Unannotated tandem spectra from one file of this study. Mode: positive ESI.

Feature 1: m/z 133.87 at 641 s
m/e: 86.01; 87.01; 87.96; 115.01; 115.93
INTENSITY: 17; 100; 5; 4; 14

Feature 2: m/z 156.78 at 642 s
m/e: 74.02; 94.95; 96.82; 109.96; 110.98; 111.92; 112.96; 129.86
INTENSITY: 10; 2; 3; 100; 7; 80; 3; 3

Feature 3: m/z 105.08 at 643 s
m/e: 55.98; 57.95; 59.98; 60.91; 85.94; 86.97; 88.02
INTENSITY: 9; 9; 100; 4; 12; 29; 7

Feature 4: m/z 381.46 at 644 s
m/e: 156.02; 200.18; 201.02; 209.94; 213.79; 215.07; 215.99; 219.09; 234.02; 247.07; 248.04; 248.97; 250.01; 250.86; 253.13; 260.98; 263.07; 264.08; 274.01; 283.13; 290.35; 291.09; 297.20; 299.40; 334.46; 334.99; 344.14; 345.04; 345.87; 347.65; 362.03; 363.02; 364.06; 365.10; 371.65; 372.27
INTENSITY: 11; 11; 15; 9; 7; 7; 11; 21; 10; 7; 8; 12; 8; 17; 10; 11; 9; 16; 9; 9; 10; 8; 12; 8; 7; 12; 8; 23; 10; 9; 70; 100; 45; 15; 17; 16

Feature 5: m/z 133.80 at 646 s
m/e: 85.98; 87.11; 87.94; 114.97; 115.90
INTENSITY: 16; 100; 5; 5; 13

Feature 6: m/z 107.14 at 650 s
m/e: 59.98; 61.06; 64.90; 68.24; 79.00; 80.11; 87.95; 88.97; 90.91
INTENSITY: 100; 20; 3; 3; 92; 10; 30; 6; 5

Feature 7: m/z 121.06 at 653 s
m/e: 72.01; 73.99; 75.03; 92.97; 101.92; 102.99
INTENSITY: 6; 91; 6; 7; 100; 11

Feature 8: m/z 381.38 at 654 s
m/e: 115.91; 147.06; 156.06; 166.11; 177.04; 210.21; 213.01; 215.17; 215.99; 218.97; 234.06; 247.90; 248.95; 250.97; 261.03; 262.05; 262.98; 264.12; 266.20; 283.10; 290.94; 292.12; 320.11; 322.34; 334.07; 334.88; 335.92; 344.14; 345.10; 352.40; 362.03; 363.06; 364.13; 365.06; 371.03; 372.09
INTENSITY: 8; 7; 10; 9; 12; 7; 17; 8; 6; 7; 7; 8; 19; 25; 19; 14; 9; 10; 10; 7; 9; 9; 6; 11; 14; 11; 12; 7; 26; 6; 71; 100; 57; 9; 10; 12

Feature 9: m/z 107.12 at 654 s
m/e: 59.99; 61.00; 78.92; 80.05; 87.98; 89.03
INTENSITY: 100; 3; 11; 3; 23; 2

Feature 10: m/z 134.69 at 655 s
m/e: 86.02; 87.05; 87.98; 89.03; 115.90; 116.93
INTENSITY: 38; 9; 41; 2; 100; 6

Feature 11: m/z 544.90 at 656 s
m/e: 299.06; 301.20; 301.97; 315.84; 317.20; 340.93; 344.16; 360.29; 364.99; 372.57; 373.10; 381.08; 382.11; 396.96; 398.06; 398.99; 412.10; 413.01; 414.05; 415.01; 416.13; 425.12; 426.09; 426.99; 428.29; 429.18; 430.16; 500.15; 509.13; 525.16; 526.23; 527.21; 528.33; 534.19; 534.96; 535.68
INTENSITY: 8; 6; 6; 8; 10; 7; 8; 6; 66; 6; 9; 9; 7; 8; 17; 8; 13; 10; 16; 6; 11; 7; 7; 7; 15; 11; 10; 14; 9; 44; 75; 100; 15; 12; 19; 6

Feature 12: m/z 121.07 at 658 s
m/e: 72.03; 73.94; 74.94; 93.00; 101.94; 102.90
INTENSITY: 6; 97; 6; 7; 100; 10

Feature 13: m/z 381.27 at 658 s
m/e: 155.94; 166.07; 200.08; 200.87; 214.89; 216.03; 218.85; 233.03; 247.00; 248.01; 248.93; 249.94; 251.00; 263.88; 265.02; 266.07; 289.99; 297.28; 309.56; 319.35; 320.77; 328.30; 334.95; 335.64; 336.22; 344.07; 345.05; 357.25; 362.02; 363.00; 364.19; 365.07; 371.17; 371.94; 372.57; 373.41
INTENSITY: 18; 11; 7; 9; 12; 18; 15; 7; 7; 18; 21; 24; 12; 9; 9; 11; 12; 8; 11; 10; 10; 7; 9; 8; 8; 23; 15; 7; 79; 100; 59; 10; 15; 9; 19; 20

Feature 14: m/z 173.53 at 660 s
m/e: 56.17; 69.99; 72.11; 84.15; 86.08; 86.94; 94.98; 98.14; 100.97; 105.06; 107.09; 112.95; 114.06; 115.94; 117.08; 118.09; 126.94; 128.01; 129.10; 129.97; 131.05; 131.99; 137.98; 142.93; 143.80; 145.04; 145.95; 147.04; 154.91; 155.99; 156.99; 158.06; 159.13; 160.58; 163.57; 164.87
INTENSITY: 2; 42; 5; 6; 25; 66; 3; 4; 15; 21; 3; 4; 4; 100; 6; 3; 92; 48; 37; 21; 52; 9; 2; 14; 3; 39; 20; 5; 46; 36; 3; 7; 4; 4; 9; 22

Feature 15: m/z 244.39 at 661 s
m/e: 75.99; 83.90; 85.98; 89.88; 111.90; 116.08; 118.06; 123.09; 129.04; 130.00; 132.05; 147.06; 147.93; 169.02; 180.98; 184.94; 186.04; 196.91; 198.01; 199.02; 200.93; 202.89; 208.83; 213.05; 213.98; 215.02; 216.08; 217.10; 221.61; 225.05; 226.03; 227.00; 228.01; 229.06; 234.62; 235.63
INTENSITY: 3; 4; 90; 3; 24; 2; 3; 3; 18; 4; 13; 10; 4; 15; 3; 7; 2; 8; 7; 19; 2; 2; 5; 3; 3; 6; 4; 5; 4; 40; 100; 66; 11; 2; 6; 16

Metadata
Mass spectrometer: LTQ FT
Preparation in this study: Direct infusion of bacterial extracts or nanoDESI-MS/MS sampling from agar cultures on LTQ FT instrument.
Medium: ISP2 agar
Method: nanoDESI-MS/MS direct sampling
Run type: medium control
Project: Molecular networking as a dereplication strategy -Figure 4
